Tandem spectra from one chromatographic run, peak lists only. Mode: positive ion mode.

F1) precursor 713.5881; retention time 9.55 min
(173.1546, 5%), (685.0207, 5%), (685.5230, 5%), (686.0211, 8%), (703.0605, 5%), (710.0245, 65%)
(710.5270, 100%), (711.0285, 61%), (711.5288, 18%), (712.0345, 10%)

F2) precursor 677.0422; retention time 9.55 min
(115.1116, 28%), (117.0912, 20%), (173.1537, 100%), (174.1562, 12%), (175.1334, 22%), (231.1950, 30%)
(233.1740, 23%), (289.2372, 11%), (291.2178, 21%), (365.1378, 19%)

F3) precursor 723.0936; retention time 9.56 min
(231.1939, 54%), (587.4700, 67%), (685.4305, 72%), (698.4920, 96%), (698.9879, 63%), (705.5081, 56%)
(714.0388, 74%), (717.7563, 53%), (721.3207, 89%), (721.5554, 100%)

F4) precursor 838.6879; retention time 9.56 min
(115.1108, 86%), (117.0910, 65%), (173.1555, 39%), (231.1921, 51%), (428.8356, 30%), (672.4382, 32%)
(698.4918, 100%), (698.9885, 73%), (699.4930, 42%), (757.4231, 36%)

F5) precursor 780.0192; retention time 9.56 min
(696.0126, 18%), (696.5123, 17%), (697.0112, 15%), (698.4854, 100%), (698.9894, 67%), (699.4908, 29%)
(699.9913, 11%), (776.6653, 8%), (777.5364, 6%), (777.6564, 7%)

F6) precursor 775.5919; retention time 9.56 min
(253.2124, 24%), (694.0347, 26%), (696.0118, 58%), (696.5135, 71%), (697.0128, 34%), (698.4872, 100%)
(698.9905, 76%), (772.5771, 39%), (773.0826, 23%), (773.5756, 34%)

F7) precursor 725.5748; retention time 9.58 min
(115.1109, 10%), (173.1538, 14%), (587.4681, 12%), (698.4944, 8%), (714.5351, 8%), (722.3154, 8%)
(722.5518, 100%), (723.0506, 81%), (723.5554, 44%), (724.0583, 26%)

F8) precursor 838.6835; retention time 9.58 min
(115.1120, 43%), (173.1528, 61%), (231.1940, 36%), (233.1731, 39%), (291.2165, 26%), (587.4673, 27%)
(588.4750, 32%), (672.4451, 40%), (698.4910, 100%), (698.9949, 27%)

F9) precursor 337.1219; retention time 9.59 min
(93.0531, 100%)

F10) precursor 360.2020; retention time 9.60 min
(105.0337, 23%), (106.0379, 11%), (162.9504, 5%), (163.0756, 100%), (164.0776, 19%), (183.1024, 5%)
(221.1332, 5%), (259.2041, 6%), (286.1460, 6%), (336.8829, 6%)

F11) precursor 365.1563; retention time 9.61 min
(166.0946, 51%), (175.9581, 56%), (179.0891, 61%), (183.0996, 54%), (243.0986, 100%)

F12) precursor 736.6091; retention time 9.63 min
(107.0855, 26%), (227.1999, 25%), (255.2328, 24%), (309.2802, 25%), (310.2783, 31%), (698.9850, 23%)
(733.0184, 52%), (733.5165, 100%), (734.0221, 40%), (735.0217, 24%)

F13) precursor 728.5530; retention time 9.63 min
(173.1537, 6%), (725.0302, 83%), (725.5303, 100%), (726.0323, 54%), (726.5322, 25%), (727.0383, 6%)

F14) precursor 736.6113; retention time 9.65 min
(115.1112, 48%), (117.0899, 40%), (173.1522, 33%), (231.1951, 36%), (309.2816, 28%), (732.6410, 28%)
(733.0159, 75%), (733.5214, 100%), (734.0161, 39%), (734.5168, 75%)

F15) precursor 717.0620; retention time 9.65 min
(115.1118, 32%), (117.0895, 24%), (173.1532, 61%), (231.1942, 43%), (233.1772, 16%), (269.7209, 18%)
(714.0386, 81%), (714.5400, 100%), (715.0405, 45%), (715.5439, 24%)

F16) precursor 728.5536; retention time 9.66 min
(115.1121, 4%), (173.1539, 5%), (725.0313, 62%), (725.5327, 100%), (726.0344, 61%), (726.5355, 14%)
(727.0322, 6%)

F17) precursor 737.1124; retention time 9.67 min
(115.1127, 18%), (117.0910, 13%), (173.1545, 23%), (175.1362, 16%), (733.0106, 46%), (733.5150, 53%)
(734.0183, 43%), (734.5205, 31%), (735.0253, 16%), (735.4943, 100%)

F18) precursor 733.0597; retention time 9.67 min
(115.1122, 29%), (117.0920, 35%), (173.1548, 80%), (365.1341, 31%), (729.0093, 100%), (729.5168, 80%)
(730.0111, 33%), (730.0587, 33%), (730.5323, 27%), (731.2307, 28%)

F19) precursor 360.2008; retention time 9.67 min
(105.0339, 26%), (107.9659, 8%), (132.9885, 5%), (163.0750, 100%), (164.0779, 19%), (332.3337, 5%)
(358.2338, 6%)

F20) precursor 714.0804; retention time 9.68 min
(115.1112, 44%), (117.0906, 25%), (173.1535, 100%), (231.1958, 75%), (233.1743, 33%), (269.7194, 45%)
(289.2360, 24%), (298.7404, 36%), (327.7613, 31%), (356.7804, 28%)

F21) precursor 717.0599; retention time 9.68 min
(115.1114, 24%), (173.1535, 61%), (231.1953, 35%), (269.7198, 22%), (289.2372, 18%), (298.7401, 23%)
(714.0381, 90%), (714.5408, 100%), (715.0414, 48%), (715.5433, 20%)

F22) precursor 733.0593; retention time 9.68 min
(115.1111, 43%), (117.0908, 20%), (173.1529, 43%), (175.1312, 20%), (728.5121, 21%), (729.0123, 100%)
(729.5173, 87%), (730.0173, 35%), (730.5497, 19%), (731.2369, 22%)

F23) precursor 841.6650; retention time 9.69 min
(115.1124, 6%), (117.0895, 6%), (173.1536, 16%), (175.1325, 12%), (233.1743, 7%), (727.5056, 10%)
(838.6364, 49%), (839.1389, 100%), (839.6399, 48%), (840.1389, 16%)

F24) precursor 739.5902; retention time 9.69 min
(117.0909, 5%), (173.1531, 6%), (735.4999, 5%), (735.9963, 16%), (736.4949, 9%), (736.5670, 94%)
(737.0014, 11%), (737.0691, 100%), (737.5703, 52%), (738.0731, 22%)

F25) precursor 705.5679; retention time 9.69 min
(115.1105, 41%), (117.0893, 31%), (173.1537, 100%), (175.1316, 25%), (231.1959, 47%), (233.1761, 29%)
(289.2401, 29%), (365.1363, 94%), (407.2947, 34%), (703.9978, 37%)

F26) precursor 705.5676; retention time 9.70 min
(115.1120, 40%), (117.0895, 13%), (173.1528, 100%), (175.1320, 38%), (231.1953, 60%), (232.1993, 15%)
(233.1732, 22%), (289.2414, 15%), (291.2179, 14%), (365.1378, 47%)

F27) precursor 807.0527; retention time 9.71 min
(722.5497, 16%), (723.0510, 12%), (725.0270, 31%), (725.5334, 44%), (726.0341, 11%), (726.5342, 10%)
(727.0100, 10%), (727.5067, 100%), (728.0079, 59%), (728.5093, 27%)

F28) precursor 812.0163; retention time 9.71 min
(726.5319, 8%), (727.3967, 6%), (727.5095, 100%), (728.0087, 83%), (728.5099, 37%), (729.0145, 21%)
(729.5120, 6%), (809.2820, 6%), (809.6091, 6%), (809.9629, 6%)

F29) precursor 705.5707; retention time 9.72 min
(115.1123, 33%), (117.0905, 25%), (173.1543, 100%), (175.1338, 26%), (231.1953, 71%), (233.1733, 25%)
(289.2378, 22%), (349.2583, 24%), (365.1346, 73%), (407.3008, 18%)

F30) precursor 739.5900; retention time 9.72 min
(115.1104, 10%), (173.1526, 9%), (735.4945, 12%), (735.9937, 19%), (736.4984, 21%), (736.5688, 94%)
(736.9969, 10%), (737.0703, 100%), (737.5713, 53%), (738.0718, 16%)

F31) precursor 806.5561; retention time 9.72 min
(722.5477, 10%), (723.0501, 15%), (725.0295, 33%), (725.5291, 26%), (726.0334, 10%), (727.5076, 100%)
(728.0113, 55%), (728.5084, 24%), (804.0707, 11%), (804.5746, 9%)

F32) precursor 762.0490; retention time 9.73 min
(281.2513, 7%), (714.6168, 7%), (727.5065, 100%), (727.9441, 8%), (728.0101, 62%), (728.5098, 43%)
(729.0156, 14%), (729.5071, 10%), (735.4839, 9%), (758.5596, 16%)

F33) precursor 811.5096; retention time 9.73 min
(173.1546, 6%), (726.0273, 8%), (727.0294, 7%), (727.5045, 100%), (728.0096, 77%), (728.5112, 45%)
(729.0141, 18%), (729.5158, 7%), (808.6865, 5%), (809.6114, 5%)

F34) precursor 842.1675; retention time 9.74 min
(115.1111, 14%), (173.1519, 9%), (231.1948, 11%), (727.5088, 13%), (728.0092, 10%), (838.6360, 100%)
(839.1376, 83%), (839.6378, 66%), (840.1388, 33%), (840.6461, 14%)

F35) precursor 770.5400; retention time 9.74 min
(205.0377, 9%), (727.5054, 100%), (728.0035, 64%), (728.5080, 31%), (729.0047, 17%), (735.4961, 16%)
(736.0145, 10%), (743.5015, 13%), (745.4661, 9%), (768.9620, 9%)

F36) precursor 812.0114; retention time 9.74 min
(115.1103, 5%), (726.5356, 6%), (727.5064, 94%), (728.0084, 100%), (728.5109, 47%), (729.0137, 13%)
(729.5090, 6%), (739.5007, 6%), (809.6133, 9%), (810.1097, 7%)

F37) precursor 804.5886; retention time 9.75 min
(722.5521, 30%), (723.0522, 30%), (725.0327, 80%), (725.5329, 79%), (726.0320, 26%), (726.5119, 26%)
(727.5085, 100%), (728.0057, 62%), (728.5107, 27%), (729.0203, 20%)

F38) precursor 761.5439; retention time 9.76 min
(173.1516, 7%), (227.9614, 5%), (236.2055, 5%), (528.8204, 5%), (727.2452, 6%), (727.5055, 100%)
(728.0076, 64%), (728.5119, 36%), (729.0148, 19%), (729.5096, 5%)

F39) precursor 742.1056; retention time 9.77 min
(173.1505, 10%), (214.1524, 16%), (231.1967, 26%), (243.1709, 10%), (738.0710, 9%), (738.5740, 10%)
(739.0455, 100%), (739.5456, 93%), (740.0493, 63%), (740.5507, 26%)

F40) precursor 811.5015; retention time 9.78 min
(117.0919, 10%), (612.4019, 9%), (725.5330, 17%), (726.5230, 12%), (727.0084, 12%), (727.5059, 100%)
(728.0115, 54%), (728.5140, 33%), (729.0178, 17%), (746.9587, 10%)

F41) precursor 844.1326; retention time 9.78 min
(115.1153, 15%), (727.4998, 12%), (728.0077, 23%), (839.6263, 12%), (840.1363, 30%), (840.6497, 15%)
(841.1142, 76%), (841.6123, 100%), (842.1156, 79%), (842.6189, 45%)

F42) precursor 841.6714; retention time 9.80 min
(115.1105, 11%), (117.0900, 12%), (173.1542, 27%), (231.1937, 13%), (727.4977, 16%), (728.0148, 8%)
(838.6370, 76%), (839.1374, 100%), (839.6347, 58%), (840.1401, 19%)

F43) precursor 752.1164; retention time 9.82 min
(117.0927, 76%), (123.9402, 63%), (217.1749, 61%), (226.9452, 79%), (384.4077, 66%), (705.5079, 95%)
(715.5583, 61%), (749.5666, 100%), (749.8257, 61%), (750.5662, 79%)

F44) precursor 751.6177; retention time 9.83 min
(115.1118, 69%), (116.1152, 48%), (117.0906, 85%), (173.1558, 100%), (270.2279, 44%), (291.2066, 44%)
(533.4305, 48%), (615.5062, 50%), (746.0309, 46%), (749.6660, 50%)

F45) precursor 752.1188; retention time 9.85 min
(115.1117, 42%), (117.0902, 77%), (133.0848, 30%), (173.1521, 100%), (175.1325, 28%), (231.2004, 35%)
(327.7610, 26%), (330.2384, 28%), (337.1030, 58%), (750.5490, 31%)

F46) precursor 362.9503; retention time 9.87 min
(105.0323, 27%), (106.0349, 21%), (158.9637, 100%), (163.0757, 63%), (164.0819, 24%), (217.8374, 22%)
(226.9489, 32%), (318.2601, 21%), (318.8917, 23%), (361.3410, 21%)

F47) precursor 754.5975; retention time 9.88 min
(115.1120, 7%), (117.0902, 14%), (173.1524, 12%), (175.1344, 6%), (743.5626, 7%), (744.5513, 5%)
(751.5754, 65%), (752.0730, 100%), (752.5737, 37%), (753.0756, 14%)

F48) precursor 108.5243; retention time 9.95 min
(88.9397, 14%), (90.0079, 32%), (90.9017, 13%), (98.9616, 13%), (99.0133, 100%)

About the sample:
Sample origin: Homo sapiens
Mass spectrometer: maXis
This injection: material: skin swab
Title: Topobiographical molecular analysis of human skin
